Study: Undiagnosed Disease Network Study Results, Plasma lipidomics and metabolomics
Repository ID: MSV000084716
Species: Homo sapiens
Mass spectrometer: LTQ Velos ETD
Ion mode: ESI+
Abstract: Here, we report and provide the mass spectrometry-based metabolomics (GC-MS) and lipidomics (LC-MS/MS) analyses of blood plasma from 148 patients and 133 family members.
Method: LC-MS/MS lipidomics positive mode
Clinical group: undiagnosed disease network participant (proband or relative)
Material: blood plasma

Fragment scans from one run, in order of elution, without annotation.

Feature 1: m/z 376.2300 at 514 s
359.2039 = 100, 157.0518 = 46, 341.1072 = 46, 99.0595 = 39, 358.3354 = 27, 113.0777 = 13, 316.2422 = 10, 123.1402 = 10, 97.1076 = 10, 299.2732 = 9, 169.1311 = 7, 171.1693 = 6, 301.2102 = 6, 313.2083 = 5, 111.0760 = 5, 271.1638 = 5, 127.1242 = 5, 137.1112 = 4, 109.1009 = 4, 141.1105 = 4, 139.1154 = 4, 101.0995 = 4, 317.1436 = 4, 289.1262 = 4, 125.1566 = 3, 318.3206 = 3, 215.2195 = 3.

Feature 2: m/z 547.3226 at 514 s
104.1072 = 100, 99.0439 = 80, 123.0798 = 78, 123.0417 = 71, 113.0585 = 58, 97.0643 = 56, 109.1009 = 54, 123.1173 = 51, 505.2143 = 46, 137.0954 = 45, 181.0827 = 45, 184.0736 = 44, 358.8857 = 40, 262.2953 = 38, 319.1449 = 38, 188.9316 = 36, 197.0798 = 36, 433.3348 = 35, 199.8266 = 34, 121.0642 = 33, 127.9958 = 32, 193.0812 = 31, 286.0735 = 30, 127.0774 = 30, 125.0728 = 29, 182.7789 = 28, 95.0852 = 28, 387.3621 = 28.

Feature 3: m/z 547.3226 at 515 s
529.4319 = 100, 530.3215 = 54, 487.2557 = 32, 417.2986 = 28, 528.7071 = 19, 489.3382 = 18, 512.3705 = 17, 511.3110 = 15, 488.3213 = 11, 503.2696 = 10, 459.3543 = 10, 447.3091 = 7, 485.4525 = 7, 341.1778 = 7, 415.2414 = 7, 483.4384 = 6, 433.4318 = 6, 471.3118 = 6, 289.0564 = 5, 427.2876 = 5, 473.2513 = 5, 387.3159 = 5, 343.3456 = 4, 389.1288 = 4, 331.1404 = 4, 347.1360 = 4, 317.1924 = 4, 325.2582 = 4.

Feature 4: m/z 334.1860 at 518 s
317.2148 = 100, 316.1926 = 62, 171.0742 = 41, 169.1597 = 28, 157.1623 = 24, 149.1078 = 21, 101.0540 = 20, 113.1245 = 18, 97.0562 = 17, 109.1207 = 16, 299.1505 = 15, 99.1039 = 14, 167.0745 = 14, 115.1353 = 13, 274.1939 = 12, 123.1052 = 12, 257.2301 = 9, 215.0923 = 9, 288.2456 = 8, 204.2029 = 8, 139.0687 = 8, 220.2707 = 7, 306.3646 = 7, 187.1397 = 6, 276.1418 = 6, 151.0312 = 5, 246.2384 = 5, 274.8884 = 5.

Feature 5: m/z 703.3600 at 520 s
402.2126 = 100, 403.2149 = 87, 401.2088 = 61, 245.0938 = 28, 246.0971 = 19, 241.0625 = 17, 703.3652 = 14, 242.0667 = 12, 189.0306 = 8, 247.0980 = 7, 243.0676 = 5, 301.1551 = 4, 302.1636 = 3.

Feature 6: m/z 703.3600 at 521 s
402.1972 = 100, 401.2655 = 73, 403.1514 = 38, 646.3297 = 6, 647.3062 = 4, 245.0400 = 3.

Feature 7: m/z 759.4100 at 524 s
401.2088 = 100, 701.3586 = 54, 283.2632 = 43, 184.0734 = 22, 284.2668 = 17, 245.0937 = 8, 241.0625 = 6, 133.0854 = 6, 759.4016 = 4, 371.2009 = 4, 301.1522 = 3.

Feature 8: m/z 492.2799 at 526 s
474.3463 = 100, 475.2289 = 87, 432.1898 = 36, 362.3013 = 35, 473.4338 = 33, 456.4991 = 28, 457.2589 = 27, 483.7474 = 20, 123.1150 = 19, 447.3692 = 17, 113.0156 = 16, 157.1896 = 13, 429.3254 = 13, 441.2362 = 12, 115.0245 = 10, 181.1704 = 9, 139.0101 = 9, 248.2180 = 8, 404.3535 = 8, 247.2918 = 8, 425.3270 = 7, 215.1911 = 7, 287.2024 = 7, 434.3330 = 7, 125.1139 = 7, 137.0411 = 7, 127.1127 = 7, 109.1187 = 7.

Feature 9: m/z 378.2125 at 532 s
360.3818 = 100, 99.0745 = 84, 361.2798 = 83, 115.0768 = 56, 157.1357 = 51, 248.1861 = 43, 97.0726 = 36, 123.1100 = 35, 111.0437 = 35, 113.1124 = 26, 343.1745 = 24, 342.3331 = 17, 137.0943 = 15, 141.1602 = 15, 319.1665 = 13, 318.1982 = 12, 326.9124 = 12, 142.0891 = 12, 315.2505 = 12, 285.1630 = 12, 158.9951 = 11, 131.0459 = 11, 331.3166 = 10, 125.0616 = 10, 155.1843 = 10, 350.2020 = 10, 332.3158 = 10, 121.1533 = 9.

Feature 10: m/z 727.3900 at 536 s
597.4135 = 100, 667.4753 = 82, 669.3937 = 80, 709.5112 = 79, 483.2451 = 38, 710.6347 = 36, 639.3570 = 35, 708.6292 = 34, 651.4973 = 34, 555.4637 = 33, 353.2821 = 32, 692.4350 = 28, 495.3275 = 28, 437.2222 = 28, 409.2706 = 27, 425.2614 = 27, 467.2681 = 26, 465.2880 = 25, 539.4100 = 25, 351.0710 = 25, 668.7482 = 24, 311.1773 = 24, 613.4307 = 22, 497.3282 = 21, 567.4249 = 21, 325.2461 = 21, 383.4041 = 21, 595.4248 = 21.

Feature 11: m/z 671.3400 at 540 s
615.2758 = 100, 671.3381 = 92, 614.2722 = 36, 370.1862 = 35, 371.1886 = 25, 559.2119 = 24, 369.1828 = 22, 558.2104 = 15, 314.1241 = 7, 313.1196 = 7, 181.0261 = 5, 283.2632 = 5, 613.2659 = 4, 315.1241 = 3.

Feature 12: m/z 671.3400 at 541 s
615.3421 = 100, 614.3806 = 40, 654.5232 = 29, 653.5090 = 17, 283.2586 = 8, 613.4796 = 6, 284.2718 = 5, 559.2689 = 4, 370.1980 = 4, 371.2901 = 3.

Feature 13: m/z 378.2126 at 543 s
361.2170 = 100, 360.3244 = 83, 97.0749 = 53, 248.1766 = 36, 115.1460 = 32, 157.1467 = 31, 318.2494 = 31, 113.0567 = 30, 123.0753 = 24, 101.0846 = 20, 137.1470 = 19, 343.1152 = 19, 231.2254 = 17, 287.3148 = 14, 290.3605 = 12, 125.1695 = 11, 359.6906 = 10, 311.2622 = 9, 327.1925 = 9, 159.1953 = 9, 304.2008 = 9, 169.0928 = 9, 100.0823 = 8, 350.3749 = 8, 236.2283 = 7, 363.3101 = 7, 171.0729 = 6, 223.2526 = 6.

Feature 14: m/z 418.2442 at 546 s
360.8394 = 100, 335.8324 = 4.

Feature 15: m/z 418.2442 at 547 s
401.2507 = 100, 402.2626 = 26, 363.2941 = 23, 360.9884 = 21, 359.2572 = 18, 383.4153 = 15, 377.1699 = 10, 331.3899 = 8, 373.2173 = 8, 123.1487 = 7, 275.1341 = 7, 137.1504 = 6, 127.0630 = 6, 384.2758 = 5, 263.3065 = 5, 391.3665 = 5, 319.2529 = 5, 375.2065 = 5, 305.1870 = 5, 291.2671 = 5, 249.1838 = 5, 289.2368 = 5, 293.2237 = 4, 382.7357 = 4, 149.1053 = 4, 361.8716 = 4, 345.3048 = 4, 303.7656 = 3.

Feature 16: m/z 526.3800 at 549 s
508.3980 = 100, 507.4379 = 61, 184.0490 = 28, 185.0529 = 10, 186.0325 = 5, 506.5198 = 5, 509.0611 = 4.

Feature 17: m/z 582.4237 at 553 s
565.4860 = 100, 524.4363 = 39, 283.3112 = 19, 564.4798 = 6.

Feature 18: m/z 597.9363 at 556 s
104.1068 = 100, 506.2920 = 13, 562.3179 = 10, 503.2466 = 6, 123.0415 = 5, 447.2165 = 4, 237.1110 = 3, 219.1756 = 3, 195.0997 = 3.

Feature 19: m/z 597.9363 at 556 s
581.5113 = 100, 219.1813 = 83, 538.0366 = 47, 580.4765 = 38, 579.5089 = 29, 562.4971 = 19, 537.3140 = 16, 539.3196 = 10, 467.2178 = 9, 468.3692 = 7, 220.1333 = 6, 353.2913 = 6, 367.2901 = 6, 523.3631 = 6, 253.2339 = 6, 311.2624 = 6, 563.4487 = 5, 524.4706 = 5, 409.3178 = 5, 295.2315 = 5, 483.2960 = 5, 509.4510 = 4, 521.3337 = 4, 325.1585 = 4, 540.3469 = 4, 339.3051 = 4, 437.3730 = 4, 237.2122 = 4.

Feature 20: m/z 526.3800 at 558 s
508.4173 = 100, 507.4491 = 20, 184.0722 = 18, 185.0696 = 6, 186.0886 = 5, 506.4886 = 4, 509.4798 = 4.

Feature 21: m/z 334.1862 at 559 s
317.1248 = 100, 316.2424 = 72, 97.1015 = 46, 171.0639 = 40, 115.0373 = 33, 169.0927 = 29, 299.2155 = 26, 113.1351 = 26, 274.2364 = 23, 109.1279 = 21, 215.1159 = 21, 99.0349 = 19, 257.2723 = 19, 123.0461 = 15, 149.1130 = 15, 278.0052 = 13, 157.1158 = 13, 292.1821 = 12, 204.1234 = 12, 141.0688 = 12, 111.1027 = 11, 131.1440 = 10, 243.1391 = 8, 306.2207 = 8, 125.1476 = 8, 203.1826 = 8, 83.1021 = 7, 213.0432 = 7.

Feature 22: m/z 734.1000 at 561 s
478.8664 = 100, 675.0848 = 41, 419.8531 = 33, 616.0703 = 17, 557.0583 = 12, 734.0999 = 9, 360.8395 = 7, 614.0565 = 6, 436.8558 = 4.

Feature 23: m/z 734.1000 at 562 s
616.0820 = 100, 675.1342 = 68, 478.8581 = 57, 614.0923 = 30, 419.8339 = 15, 674.3857 = 12, 615.1934 = 6, 673.4960 = 4, 558.1614 = 4, 716.5145 = 3, 613.1386 = 3.

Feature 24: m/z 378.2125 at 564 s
360.2284 = 100, 361.1815 = 89, 99.0540 = 75, 115.1261 = 62, 157.1248 = 58, 97.0863 = 52, 248.2047 = 44, 141.1503 = 42, 113.1409 = 37, 318.2946 = 36, 155.1534 = 28, 111.1487 = 26, 343.2563 = 24, 123.0805 = 23, 137.1474 = 21, 342.3283 = 20, 125.0890 = 18, 131.1161 = 15, 231.1415 = 13, 159.1640 = 13, 363.0259 = 12, 191.2176 = 11, 331.3299 = 11, 181.1149 = 10, 227.1884 = 10, 196.2475 = 9, 220.0876 = 9, 295.2068 = 9.

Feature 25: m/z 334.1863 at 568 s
317.1648 = 100, 316.1590 = 69, 169.0641 = 39, 115.1139 = 36, 299.1594 = 32, 157.1292 = 26, 101.0205 = 23, 171.1227 = 23, 113.1535 = 22, 149.1295 = 20, 123.1303 = 20, 111.1279 = 18, 109.0396 = 17, 274.1799 = 16, 167.1265 = 16, 215.1500 = 15, 131.1200 = 13, 276.0123 = 11, 283.2415 = 7, 153.1112 = 7, 141.0405 = 7, 181.1629 = 6, 187.1100 = 6, 125.0438 = 6, 204.1357 = 6, 298.2328 = 6, 227.1959 = 6, 155.1897 = 6.

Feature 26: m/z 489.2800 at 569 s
471.3107 = 100, 480.8701 = 59, 472.2469 = 54, 429.1782 = 26, 401.3613 = 16, 431.3976 = 14, 454.3006 = 13, 445.5027 = 10, 359.1948 = 10, 443.4508 = 9, 453.4352 = 8, 317.2886 = 8, 255.1657 = 8, 389.4028 = 7, 377.2146 = 6, 400.6896 = 6, 427.3836 = 6, 415.2040 = 5, 444.8120 = 5, 391.2747 = 5, 275.1059 = 5, 347.2690 = 5, 412.2567 = 5, 413.2412 = 5, 433.3696 = 5, 321.3210 = 5, 345.3271 = 4, 357.2705 = 4.

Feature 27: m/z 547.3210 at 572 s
529.4440 = 100, 530.3743 = 68, 487.3027 = 39, 417.1794 = 26, 489.2941 = 21, 528.5712 = 20, 512.4265 = 18, 511.4930 = 13, 459.3376 = 12, 473.2577 = 11, 503.3234 = 10, 488.3702 = 8, 501.4684 = 8, 373.2487 = 8, 419.3426 = 7, 433.1182 = 7, 309.3804 = 7, 538.3578 = 7, 415.3976 = 6, 123.0047 = 6, 319.2017 = 6, 471.4516 = 6, 447.3210 = 6, 267.1643 = 6, 333.2148 = 5, 431.3123 = 5, 485.4309 = 5, 389.3483 = 5.

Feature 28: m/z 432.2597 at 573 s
415.3647 = 100, 416.3433 = 65, 373.2924 = 15, 375.2551 = 12, 397.3036 = 12, 345.2639 = 10, 321.0736 = 9, 283.3369 = 8, 387.2412 = 8, 275.2122 = 8, 333.3447 = 7, 293.2310 = 7, 123.0485 = 6, 359.3448 = 6, 389.3068 = 6, 319.2147 = 5, 289.2052 = 5, 303.2292 = 5, 331.4000 = 5, 323.0987 = 5, 405.4440 = 5, 398.3165 = 5, 361.1284 = 4, 305.1978 = 4, 377.1434 = 4, 291.2205 = 3, 221.1248 = 3, 155.0957 = 3.

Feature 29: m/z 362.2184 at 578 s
362.2233 = 100, 345.1704 = 81, 344.1691 = 25, 99.0789 = 17, 113.1069 = 11, 157.0883 = 10, 97.0987 = 10, 326.9593 = 9, 123.1577 = 7, 101.1008 = 7, 215.2103 = 5, 302.2602 = 5, 181.1727 = 5, 139.1172 = 5, 111.1197 = 5, 133.0960 = 4, 115.0920 = 4, 232.2480 = 3, 319.1201 = 3, 305.1920 = 3, 304.2301 = 2, 141.0569 = 2.

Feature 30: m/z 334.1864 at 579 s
317.1693 = 100, 316.2155 = 74, 101.0892 = 37, 97.1300 = 23, 169.1488 = 22, 115.1086 = 22, 171.1119 = 21, 157.1575 = 20, 113.1182 = 19, 167.1840 = 17, 109.1466 = 14, 215.0979 = 12, 299.2444 = 12, 131.0638 = 11, 149.1238 = 9, 274.2460 = 9, 140.9171 = 9, 123.0503 = 9, 292.3138 = 8, 187.1350 = 8, 204.2040 = 8, 139.1336 = 7, 271.2371 = 7, 160.1535 = 7, 276.2611 = 7, 218.1134 = 7, 298.2638 = 6, 289.1972 = 6.

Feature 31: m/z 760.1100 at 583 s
478.8662 = 100, 701.0995 = 36, 419.8528 = 28, 640.0715 = 14, 642.0850 = 13, 760.1145 = 11, 583.0740 = 11, 360.8392 = 7, 581.0583 = 5, 509.1283 = 3.

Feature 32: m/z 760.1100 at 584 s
640.1532 = 100, 642.1328 = 88, 701.1894 = 56, 478.8936 = 40, 700.1989 = 21, 419.8448 = 9, 743.6351 = 8, 639.4216 = 7, 509.1632 = 6, 641.1767 = 6, 742.6205 = 6, 741.6608 = 5, 527.2507 = 5, 699.4200 = 5, 629.5102 = 4, 658.2660 = 3, 478.2161 = 3, 656.1573 = 3, 477.0303 = 3.

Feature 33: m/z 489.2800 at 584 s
471.2842 = 100, 472.2106 = 59, 480.8329 = 44, 429.1961 = 35, 431.2979 = 24, 359.2433 = 15, 454.3469 = 13, 415.2270 = 13, 401.1817 = 13, 443.3268 = 11, 445.4065 = 10, 377.2143 = 9, 453.3262 = 9, 299.1814 = 8, 430.3142 = 7, 413.2847 = 7, 447.2865 = 7, 375.2707 = 7, 389.2416 = 6, 417.2424 = 6, 461.3694 = 6, 412.3318 = 6, 361.2153 = 5, 433.1090 = 5, 297.1027 = 5, 316.3718 = 5, 285.2910 = 5, 123.1212 = 4.

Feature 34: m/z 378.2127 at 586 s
360.2268 = 100, 361.1988 = 76, 248.1726 = 59, 113.1067 = 49, 157.1562 = 49, 97.0849 = 43, 111.1425 = 37, 141.1628 = 32, 343.2162 = 23, 318.1980 = 20, 231.1346 = 15, 332.3136 = 12, 127.0778 = 12, 131.0303 = 11, 325.3782 = 11, 342.0954 = 11, 290.3249 = 11, 295.2905 = 9, 319.1070 = 9, 223.1234 = 9, 193.1783 = 8, 169.0760 = 8, 159.2027 = 8, 118.1612 = 8, 336.2345 = 8, 151.1614 = 7, 155.1327 = 7, 334.3027 = 7.

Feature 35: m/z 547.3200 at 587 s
529.3915 = 100, 530.3046 = 47, 487.2593 = 38, 417.2845 = 28, 528.3638 = 23, 489.2657 = 19, 459.2829 = 17, 511.2623 = 17, 512.3403 = 14, 309.3386 = 11, 503.1066 = 10, 501.2895 = 8, 374.2296 = 8, 488.2826 = 8, 415.2359 = 7, 303.2301 = 7, 538.7567 = 7, 447.2934 = 7, 493.2719 = 7, 403.3397 = 6, 471.2916 = 6, 485.3908 = 6, 361.3218 = 6, 285.1935 = 6, 376.8488 = 5, 419.1678 = 5, 267.1782 = 5, 375.2599 = 5.

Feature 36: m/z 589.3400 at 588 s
571.2972 = 100, 529.2369 = 36, 459.3802 = 36, 572.3593 = 34, 501.3931 = 22, 515.2532 = 22, 531.2051 = 16, 554.3605 = 16, 545.3828 = 16, 399.1713 = 13, 580.8932 = 13, 401.2387 = 11, 273.2052 = 11, 485.2581 = 11, 385.2812 = 10, 553.3990 = 10, 457.3138 = 10, 526.8718 = 9, 403.3604 = 9, 327.2184 = 8, 475.5027 = 8, 513.3083 = 8, 488.8932 = 8, 543.3140 = 8, 389.2335 = 7, 495.4068 = 7, 245.1555 = 7, 487.3983 = 7.

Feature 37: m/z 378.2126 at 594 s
360.3221 = 100, 99.0823 = 62, 361.2052 = 62, 115.0929 = 44, 157.1717 = 33, 123.1567 = 31, 248.1914 = 30, 343.3700 = 23, 141.0405 = 22, 101.1316 = 19, 334.2617 = 14, 318.3089 = 10, 293.2407 = 10, 342.2863 = 9, 319.2042 = 8, 301.0313 = 8, 179.0802 = 8, 171.1783 = 8, 131.1386 = 8, 277.3469 = 8, 155.1272 = 7, 219.2036 = 7, 290.2735 = 7, 169.2000 = 6, 243.2883 = 6, 316.1453 = 6, 304.2242 = 6, 137.1207 = 6.

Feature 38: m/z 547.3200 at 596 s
529.4037 = 100, 530.3054 = 82, 487.3661 = 46, 417.3074 = 30, 528.5625 = 25, 489.2527 = 20, 538.5819 = 18, 503.2852 = 18, 459.3717 = 15, 511.4013 = 14, 512.3955 = 12, 309.2787 = 11, 343.2732 = 10, 501.3262 = 10, 473.3374 = 9, 313.1377 = 9, 469.4818 = 9, 488.3226 = 8, 470.4466 = 8, 374.2437 = 8, 471.3363 = 7, 287.0579 = 7, 361.2756 = 7, 357.2543 = 7, 291.3525 = 6, 504.1094 = 6, 485.4155 = 6, 433.2992 = 6.

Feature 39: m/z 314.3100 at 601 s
297.2304 = 100, 296.2554 = 21, 269.2313 = 4, 254.1527 = 3.

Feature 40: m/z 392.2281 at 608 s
374.2472 = 100, 375.1769 = 98, 149.1029 = 22, 157.0189 = 21, 113.0634 = 20, 99.1086 = 20, 357.2229 = 20, 280.1662 = 18, 356.1784 = 15, 97.1100 = 15, 332.2688 = 13, 329.1414 = 11, 111.1268 = 11, 341.3928 = 11, 169.1918 = 10, 373.2608 = 10, 333.1945 = 10, 115.1044 = 10, 279.1504 = 10, 123.1226 = 9, 150.0108 = 9, 101.1385 = 9, 167.1785 = 9, 125.0762 = 8, 262.1901 = 8, 141.1444 = 7, 127.0975 = 7, 347.3956 = 7.

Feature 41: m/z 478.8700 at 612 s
461.2592 = 100, 460.2683 = 35, 419.1651 = 35, 360.8401 = 31, 419.8894 = 26, 443.1428 = 22, 421.2257 = 19, 365.1064 = 11, 436.7425 = 10, 433.3672 = 10, 418.4113 = 9, 349.2422 = 8, 157.1515 = 8, 417.3041 = 8, 348.1780 = 8, 379.2335 = 7, 462.1891 = 7, 391.2703 = 7, 123.1095 = 7, 415.2386 = 6, 293.2253 = 6, 113.1437 = 6, 249.1766 = 6, 363.1920 = 6, 347.2810 = 6, 251.2266 = 6, 381.0980 = 5, 305.1916 = 5.

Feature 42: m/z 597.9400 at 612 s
581.5015 = 100, 537.9549 = 60, 537.3481 = 24, 579.4246 = 20, 580.3626 = 18, 467.1958 = 15, 539.2449 = 10, 353.2001 = 10, 409.2469 = 9, 468.3994 = 9, 295.1181 = 8, 311.1788 = 8, 253.0858 = 7, 509.2035 = 7, 540.3655 = 6, 521.4365 = 6, 523.3780 = 6, 483.2752 = 6, 563.4775 = 6, 251.2265 = 6, 309.1218 = 5, 562.2691 = 5, 293.1654 = 5, 325.1508 = 5, 554.2298 = 5, 195.0105 = 5, 588.9089 = 5, 510.3609 = 5.

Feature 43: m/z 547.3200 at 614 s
529.5016 = 100, 530.4025 = 67, 487.2285 = 32, 417.3184 = 30, 489.4785 = 25, 459.3930 = 23, 528.6014 = 22, 512.4434 = 16, 503.4096 = 14, 511.4064 = 12, 473.3783 = 10, 538.9174 = 8, 538.1541 = 7, 515.3998 = 7, 401.0427 = 7, 309.3345 = 7, 433.3696 = 6, 501.4829 = 6, 447.3689 = 6, 341.2245 = 6, 488.3358 = 6, 403.3370 = 5, 536.0139 = 5, 255.1638 = 5, 485.4644 = 5, 387.3490 = 5, 415.4059 = 5, 357.1841 = 5.

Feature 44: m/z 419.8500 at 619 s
401.3032 = 100, 403.1973 = 60, 402.2858 = 56, 361.8033 = 41, 98.9998 = 20, 157.1307 = 18, 359.2952 = 15, 384.2606 = 13, 385.2554 = 13, 123.1405 = 11, 290.2576 = 11, 113.1267 = 11, 383.3578 = 11, 360.3313 = 10, 97.0967 = 9, 127.1713 = 9, 363.2802 = 8, 345.2313 = 8, 357.2356 = 8, 373.3612 = 7, 369.3425 = 7, 319.3494 = 7, 141.0824 = 6, 392.2897 = 6, 375.3218 = 6, 233.1218 = 6, 171.1407 = 6, 111.1404 = 6.

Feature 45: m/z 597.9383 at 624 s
581.4877 = 100, 538.2256 = 39, 580.4843 = 33, 579.4837 = 27, 537.5088 = 25, 467.2989 = 22, 509.3398 = 18, 539.4056 = 16, 367.1834 = 14, 563.3771 = 13, 351.0724 = 10, 521.4290 = 10, 353.2497 = 9, 553.5312 = 9, 535.2433 = 8, 523.4690 = 8, 281.1683 = 8, 439.3974 = 8, 468.3166 = 8, 311.2401 = 7, 411.4214 = 7, 497.4264 = 7, 540.3444 = 7, 339.2429 = 6, 293.1864 = 6, 562.2325 = 6, 195.2062 = 6, 483.3607 = 6.

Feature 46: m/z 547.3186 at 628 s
529.4600 = 100, 530.3391 = 47, 417.3303 = 28, 489.3182 = 19, 487.2885 = 18, 528.6234 = 15, 459.0688 = 15, 512.3139 = 15, 511.3524 = 12, 503.3323 = 9, 447.3428 = 8, 538.6261 = 7, 361.1191 = 6, 363.2200 = 5, 496.5540 = 5, 375.3825 = 5, 362.2415 = 5, 122.9558 = 5, 267.2017 = 5, 259.2312 = 5, 343.2683 = 5, 471.2058 = 4, 389.1389 = 4, 519.2762 = 4, 372.9943 = 4, 386.9524 = 4, 448.9035 = 4, 473.3674 = 4.

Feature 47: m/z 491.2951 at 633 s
474.3552 = 100, 475.2205 = 45, 432.2128 = 26, 362.2950 = 24, 457.3028 = 15, 473.4402 = 12, 157.1356 = 11, 113.0281 = 9, 123.1343 = 7, 447.4429 = 7, 415.3520 = 6, 404.2967 = 6, 483.9066 = 6, 483.1389 = 5, 125.0532 = 5, 430.3698 = 5, 141.1150 = 5, 417.2226 = 5, 137.1302 = 5, 345.2076 = 4, 441.2168 = 4, 248.1766 = 4, 360.3486 = 4, 153.1035 = 4, 223.0407 = 4, 195.2182 = 4, 433.2973 = 4, 127.1377 = 4.

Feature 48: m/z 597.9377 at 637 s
581.4254 = 100, 537.7659 = 66, 580.3674 = 40, 579.3966 = 39, 467.3235 = 21, 409.1557 = 15, 468.3444 = 14, 563.4409 = 13, 353.2113 = 13, 540.2906 = 13, 539.1545 = 11, 311.2388 = 10, 509.4254 = 10, 523.3793 = 10, 521.3757 = 9, 325.2284 = 9, 295.0867 = 9, 323.1528 = 8, 465.3362 = 8, 351.2456 = 8, 237.1379 = 8, 397.1017 = 8, 381.1145 = 8, 309.2626 = 7, 367.1988 = 7, 425.3175 = 7, 209.1544 = 7, 251.1194 = 7.

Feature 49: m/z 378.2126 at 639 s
360.2853 = 100, 361.2185 = 80, 99.0595 = 67, 248.2446 = 48, 157.0692 = 34, 113.0537 = 33, 123.1080 = 31, 318.3015 = 26, 343.2876 = 25, 290.0350 = 19, 109.1339 = 19, 320.1382 = 18, 132.0702 = 15, 139.0862 = 14, 231.1273 = 14, 131.1121 = 13, 195.1628 = 12, 155.1521 = 10, 342.3197 = 10, 290.9798 = 9, 169.1619 = 8, 297.2248 = 8, 171.1335 = 8, 295.2829 = 7, 121.1049 = 7, 322.0771 = 7, 332.3443 = 6, 249.1783 = 6.

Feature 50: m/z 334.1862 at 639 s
317.2352 = 100, 316.2562 = 78, 101.0387 = 32, 299.2216 = 24, 169.1255 = 21, 157.0746 = 20, 274.3426 = 19, 166.9611 = 18, 113.1277 = 18, 97.1209 = 16, 115.0489 = 15, 149.0403 = 15, 171.0257 = 15, 99.0899 = 14, 131.0657 = 14, 215.2117 = 13, 109.1382 = 13, 111.1343 = 11, 141.1840 = 10, 125.0524 = 8, 292.3117 = 7, 155.0988 = 7, 137.1221 = 7, 127.1613 = 7, 123.0280 = 7, 187.0945 = 7, 257.1688 = 6, 229.0905 = 5.

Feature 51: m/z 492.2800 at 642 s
474.4094 = 100, 475.2025 = 87, 362.2162 = 41, 432.3402 = 38, 473.4655 = 30, 483.8320 = 26, 457.3123 = 25, 123.1360 = 23, 113.0891 = 19, 157.1722 = 16, 456.3233 = 13, 448.4133 = 12, 111.0758 = 10, 446.4908 = 10, 115.1113 = 10, 434.4508 = 9, 439.3107 = 9, 447.4511 = 9, 227.1706 = 8, 248.1184 = 8, 404.3185 = 8, 433.3484 = 7, 171.1425 = 7, 345.2655 = 7, 415.2506 = 7, 139.1734 = 6, 431.6627 = 6, 425.2925 = 6.
